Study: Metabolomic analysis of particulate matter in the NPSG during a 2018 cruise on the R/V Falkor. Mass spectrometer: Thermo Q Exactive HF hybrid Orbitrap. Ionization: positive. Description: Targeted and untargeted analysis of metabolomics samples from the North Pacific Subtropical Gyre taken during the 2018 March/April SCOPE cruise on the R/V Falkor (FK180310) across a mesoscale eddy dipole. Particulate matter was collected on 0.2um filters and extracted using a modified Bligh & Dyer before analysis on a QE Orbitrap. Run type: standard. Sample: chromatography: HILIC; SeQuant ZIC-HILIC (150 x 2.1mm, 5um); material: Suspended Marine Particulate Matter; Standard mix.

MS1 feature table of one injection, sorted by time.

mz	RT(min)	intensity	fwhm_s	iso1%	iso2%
117.055	16.21	5.2e4	25	-	-
237.911	16.21	5.0e4	139	-	-
267.977	16.21	4.3e4	26	-	-
171.066	16.22	1.8e5	18	17	-
140.082	16.22	5.5e4	28	-	-
308.170	16.22	4.8e4	297	-	-
179.074	16.24	2.7e5	21	11	-
116.988	16.29	1.2e5	25	-	-
98.978	16.29	6.8e4	87	-	-
143.003	16.29	4.7e4	112	-	-
156.102	16.33	4.7e4	7	-	-
128.082	16.35	4.4e4	195	-	-
201.021	16.36	4.6e4	36	-	-
367.094	16.38	4.5e4	15	-	-
416.978	16.39	6.1e4	53	-	-
277.199	16.41	5.0e4	51	-	-
97.065	16.44	3.0e5	52	-	-
228.196	16.44	1.0e5	56	-	-
73.077	16.44	7.7e4	5	-	-
313.143	16.44	6.5e4	14	-	-
158.154	16.44	5.8e4	125	-	-
167.154	16.44	5.5e4	12	-	-
274.274	16.44	4.9e4	115	-	-
180.102	16.44	4.5e4	11	-	-
75.100	16.44	4.3e4	19	-	-
95.050	16.48	5.9e4	55	-	-
330.965	16.50	4.2e4	17	-	-
177.026	16.50	4.2e4	46	-	-
266.223	16.51	5.6e4	37	-	-
225.038	16.56	4.5e4	58	-	-
97.065	16.57	2.9e5	25	-	-
197.995	16.57	7.9e4	119	-	-
289.984	16.57	6.4e4	123	-	-
138.066	16.57	4.5e4	151	-	-
136.087	16.59	4.2e4	86	-	-
119.090	16.60	6.1e4	87	-	-
255.159	16.62	4.4e4	190	-	-
127.076	16.63	7.9e4	18	-	-
192.138	16.63	4.6e4	19	-	-
108.056	16.63	4.5e4	63	-	-
354.978	16.66	6.0e4	57	-	-
543.942	16.68	4.8e4	31	-	-
309.991	16.71	4.8e4	212	-	-
81.070	16.72	4.1e4	11	-	-
112.087	16.74	5.1e4	49	-	-
115.059	16.77	4.6e4	9	-	-
496.917	16.81	5.2e4	238	-	-
140.082	16.83	6.5e4	39	-	-
147.113	16.84	1.3e5	21	-	-
415.982	16.84	6.7e4	47	-	-
353.981	16.84	6.3e4	195	-	-
456.959	16.84	5.0e4	156	-	-
108.056	16.84	4.6e4	36	-	-
280.002	16.84	4.6e4	61	-	-
174.112	16.86	4.2e4	14	-	-
123.112	16.89	4.5e4	18	-	-
279.001	16.92	7.3e4	199	-	-
127.075	16.92	7.3e4	19	-	-
209.117	16.92	4.5e4	130	-	-
225.207	16.93	5.5e4	76	-	-
178.083	16.93	5.4e4	16	-	-
378.212	16.93	5.4e4	194	-	-
108.081	16.93	4.4e4	16	-	-
212.128	16.93	4.3e4	33	-	-
149.096	16.93	4.2e4	34	-	-
130.967	16.95	8.7e4	359	-	-
84.081	16.95	4.3e4	24	-	-
98.072	16.99	1.2e5	22	-	-
142.048	17.01	5.6e4	36	-	-
649.883	17.01	4.3e4	65	-	-
127.075	17.04	7.3e4	5	-	-
313.143	17.05	5.3e4	27	-	-
227.299	17.05	4.1e4	25	-	-
91.030	17.08	4.9e4	150	-	-
97.065	17.10	2.9e5	17	-	-
73.532	17.10	2.3e5	359	-	-
95.050	17.10	5.8e4	26	-	-
306.191	17.10	4.6e4	99	-	-
192.138	17.12	4.2e4	193	-	-
199.181	17.12	4.1e4	86	-	-
131.070	17.16	4.1e4	31	-	-
241.155	17.16	4.1e4	167	-	-
264.144	17.16	4.1e4	64	-	-
112.087	17.19	4.8e4	20	-	-
250.129	17.19	4.2e4	47	-	-
276.181	17.19	4.1e4	10	-	-
140.082	17.22	6.0e4	43	-	-
127.076	17.30	7.2e4	38	-	-
97.065	17.31	2.9e5	13	-	-
142.048	17.34	6.3e4	53	-	-
280.999	17.34	4.4e4	153	-	-
241.143	17.39	5.3e4	82	-	-
498.950	17.40	8.6e4	258	-	-
72.081	17.57	1.6e5	12	-	-
112.062	17.57	5.8e4	17	-	-
89.060	17.57	4.6e4	69	-	-
96.056	17.58	4.4e4	34	-	-
238.115	17.58	4.3e4	20	-	-
169.050	17.63	5.5e4	15	-	-
211.097	17.63	4.3e4	133	-	-
